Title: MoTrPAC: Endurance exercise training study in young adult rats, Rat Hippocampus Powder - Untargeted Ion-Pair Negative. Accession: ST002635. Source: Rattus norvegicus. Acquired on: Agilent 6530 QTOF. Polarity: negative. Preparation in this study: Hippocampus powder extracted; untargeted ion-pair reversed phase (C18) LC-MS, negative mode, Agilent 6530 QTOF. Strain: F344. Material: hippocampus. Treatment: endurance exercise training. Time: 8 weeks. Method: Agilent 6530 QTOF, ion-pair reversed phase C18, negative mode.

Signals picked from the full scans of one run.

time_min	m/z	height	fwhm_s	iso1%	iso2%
7.61	505.003	1.9e3	14	-	-
7.61	408.986	1.1e3	12	-	-
7.61	669.001	9.4e2	9	-	-
7.61	506.995	9.1e2	4	-	-
7.63	587.004	1.7e3	11	-	-
7.63	498.984	1.2e3	17	-	-
7.63	119.947	1.2e3	9	-	-
7.63	456.994	1.1e3	6	-	-
7.63	217.003	1.0e3	17	-	-
7.64	463.012	1.7e3	12	-	-
7.64	132.924	1.3e3	14	-	-
7.64	374.992	1.1e3	11	-	-
7.64	516.952	1.0e3	5	-	-
7.64	381.010	9.9e2	14	-	-
7.64	174.002	9.5e2	9	-	-
7.66	982.018	1.8e3	31	-	-
7.66	426.023	1.4e3	9	-	-
7.66	299.006	1.1e3	14	-	-
7.66	372.171	1.0e3	16	-	-
7.66	580.986	8.9e2	6	-	-
7.68	130.945	3.9e3	14	-	-
7.68	608.117	3.7e3	6	28	23
7.68	476.067	2.7e3	7	-	-
7.68	630.101	2.7e3	6	-	-
7.68	779.185	2.6e3	5	-	-
7.68	498.052	2.3e3	7	-	-
7.68	564.085	2.1e3	6	-	-
7.68	801.167	1.7e3	5	-	-
7.68	558.072	1.6e3	6	-	-
7.68	622.120	1.5e3	6	-	-
7.68	454.175	1.4e3	8	-	-
7.68	726.104	9.8e2	5	-	-
7.68	685.154	9.3e2	6	-	-
7.69	704.119	3.7e3	6	27	-
7.69	682.092	3.6e3	6	27	-
7.69	478.022	1.8e3	6	-	-
7.69	607.024	1.7e3	8	-	-
7.69	602.999	1.5e3	14	-	-
7.69	780.064	1.5e3	5	-	-
7.69	580.052	1.4e3	4	-	-
7.69	652.080	1.4e3	4	-	-
7.69	485.059	1.2e3	4	-	-
7.69	303.033	1.2e3	12	-	-
7.69	636.149	1.2e3	11	-	-
7.69	965.999	1.2e3	14	-	-
7.69	503.042	1.1e3	12	-	-
7.69	306.077	1.0e3	7	-	-
7.71	325.015	2.9e3	7	-	-
7.71	214.181	2.2e3	11	-	-
7.71	520.997	2.0e3	13	-	-
7.71	445.010	1.9e3	12	-	-
7.71	527.014	1.8e3	5	-	-
7.71	585.043	1.8e3	7	-	-
7.71	942.121	1.7e3	5	-	-
7.71	964.102	1.6e3	4	-	-
7.71	358.948	1.5e3	9	-	-
7.71	463.075	1.4e3	7	-	-
7.71	890.126	1.3e3	8	-	-
7.71	469.028	1.1e3	11	-	-
7.71	889.037	1.0e3	5	-	-
7.71	957.971	1.0e3	30	-	-
7.73	541.034	3.9e3	9	-	-
7.73	570.077	3.5e3	6	-	-
7.73	438.994	2.4e3	7	-	-
7.73	563.017	2.4e3	4	-	-
7.73	920.138	2.1e3	6	45	-
7.73	489.041	1.8e3	21	-	-
7.73	682.975	1.2e3	18	-	-
7.73	592.059	1.1e3	6	-	-
7.73	566.097	9.3e2	11	-	-
7.73	1134.103	9.3e2	6	-	-
7.73	578.195	9.0e2	12	-	-
7.74	363.008	2.4e3	7	-	-
7.74	830.105	2.1e3	6	35	-
7.74	1015.023	1.8e3	4	-	-
7.74	801.062	1.6e3	6	-	-
7.74	472.984	1.4e3	9	-	-
7.74	993.042	1.4e3	5	-	-
7.74	852.969	1.2e3	5	-	-
7.74	852.091	1.1e3	6	-	-
7.74	594.967	1.0e3	8	-	-
7.74	494.965	1.0e3	6	-	-
7.74	400.964	9.7e2	7	-	-
7.74	985.001	9.4e2	13	-	-
7.74	726.996	9.2e2	7	-	-
7.74	1022.086	9.0e2	7	-	-
7.76	96.971	3.7e3	8	-	-
7.76	711.029	2.9e3	7	26	-
7.76	733.013	2.5e3	7	-	-
7.76	924.996	1.4e3	5	-	-
7.76	971.056	1.1e3	4	-	-
7.76	740.956	1.1e3	10	-	-
7.78	642.981	2.7e3	6	-	-
7.78	812.981	2.0e3	6	-	-
7.78	903.014	2.0e3	5	34	-
7.78	447.031	1.3e3	6	-	-
7.78	535.982	1.3e3	7	-	-
7.78	1094.988	1.2e3	5	-	-
7.78	458.943	1.1e3	4	-	-
7.78	570.962	9.8e2	4	-	-
7.78	480.928	9.7e2	6	-	-
7.78	1116.971	9.5e2	5	-	-
7.79	360.971	3.6e3	7	-	-
7.79	552.951	2.8e3	6	-	-
7.79	78.960	2.2e3	8	-	-
7.79	834.964	1.7e3	6	-	-
7.79	722.948	1.5e3	7	-	-
7.79	1026.935	1.4e3	5	-	-
7.79	548.970	1.4e3	10	-	-
7.79	1004.966	1.3e3	9	-	-
7.79	790.999	1.2e3	18	-	-
7.79	276.940	9.6e2	9	-	-
7.83	898.967	1.5e3	7	-	-
7.83	945.039	1.3e3	6	-	-
7.83	612.983	1.3e3	6	-	-
7.83	700.969	1.1e3	11	-	-
7.83	1057.043	9.1e2	5	-	-
7.84	775.038	4.0e3	6	29	-
7.84	797.020	2.7e3	7	33	-
7.84	876.989	1.9e3	9	36	-
7.84	967.018	1.7e3	8	-	-
7.84	865.067	1.2e3	7	-	-
7.84	627.022	1.1e3	6	-	-
7.84	989.001	9.5e2	10	-	-
7.86	511.038	3.4e3	8	-	-
7.86	1053.005	2.9e3	6	-	-
7.86	536.990	2.7e3	7	-	-
7.86	1121.054	2.6e3	6	44	-
7.86	1099.073	2.2e3	7	-	-
7.86	767.020	1.9e3	6	-	-
7.86	423.968	1.5e3	8	-	-
7.86	702.135	1.5e3	7	-	-
7.86	1046.987	1.4e3	8	-	-
7.86	939.989	1.4e3	7	-	-
7.86	627.064	1.2e3	4	-	-
7.86	1158.999	1.1e3	7	-	-
7.86	937.012	1.1e3	7	-	-
7.86	791.976	9.8e2	12	-	-
7.88	422.955	4.0e3	7	-	-
7.88	420.999	3.7e3	7	-	-
7.88	1031.027	3.7e3	8	44	-
7.88	1009.043	3.0e3	7	58	25
7.88	706.990	2.9e3	8	27	-
7.88	951.058	2.9e3	7	36	-
7.88	754.025	2.7e3	8	30	-
7.88	691.026	2.6e3	8	29	-
7.88	449.057	1.9e3	7	-	-
7.88	553.047	1.7e3	7	-	-
7.88	958.996	1.2e3	7	-	-
7.88	907.092	1.2e3	6	47	-
7.88	1143.037	1.1e3	8	67	-
7.88	376.119	1.0e3	21	-	-
7.88	1113.041	9.8e2	9	-	-
7.89	405.032	1.8e3	7	-	-
7.89	700.153	1.4e3	8	-	-
7.89	789.004	1.4e3	5	-	-
7.91	599.987	2.3e3	8	39	-
7.91	946.012	1.9e3	6	27	-
7.91	503.000	1.6e3	8	-	-
7.91	745.030	1.3e3	6	-	-
7.91	429.989	1.0e3	7	-	-
7.91	1137.997	9.8e2	7	-	-
7.93	524.983	1.8e3	6	-	-
7.93	505.977	9.0e2	7	-	-
7.96	1041.046	2.2e3	5	-	-
7.99	1072.059	2.1e3	5	-	-
7.99	1178.012	1.2e3	5	-	-
7.99	1094.027	9.6e2	7	-	-
8.01	1066.064	1.8e3	4	-	-
8.01	810.982	1.5e3	6	-	-
8.01	1050.070	1.3e3	6	-	-
8.01	1098.070	1.2e3	5	-	-
8.01	1120.037	1.0e3	8	-	-
8.03	733.031	4.1e3	4	-	-
8.03	1124.009	1.6e3	5	-	-
8.03	1193.042	9.4e2	7	-	-
8.04	910.063	2.4e3	6	-	-
8.09	466.035	2.3e3	6	-	-
8.09	1119.125	2.1e3	7	-	-
8.09	763.060	1.6e3	5	-	-
8.09	461.976	1.5e3	4	-	-
8.09	867.046	1.5e3	7	-	-
8.09	854.048	1.4e3	7	-	-
8.09	826.050	1.4e3	7	-	-
8.09	1154.108	1.2e3	7	-	-
8.09	1124.087	1.1e3	5	-	-
8.09	839.037	1.1e3	5	-	-
8.09	802.046	9.7e2	5	-	-
8.11	848.036	1.7e3	5	-	-
8.11	939.063	1.2e3	7	-	-
8.11	845.067	1.2e3	6	-	-
8.11	911.025	1.1e3	7	-	-
8.18	1037.934	9.6e2	14	-	-
8.19	422.998	1.0e3	16	-	-
8.29	134.047	1.2e3	4	-	-
8.31	505.001	1.2e3	14	-	-
8.31	587.003	1.2e3	12	-	-
8.31	356.105	8.9e2	7	-	-
8.33	658.261	1.3e3	10	37	-
8.33	611.144	1.2e3	22	-	-
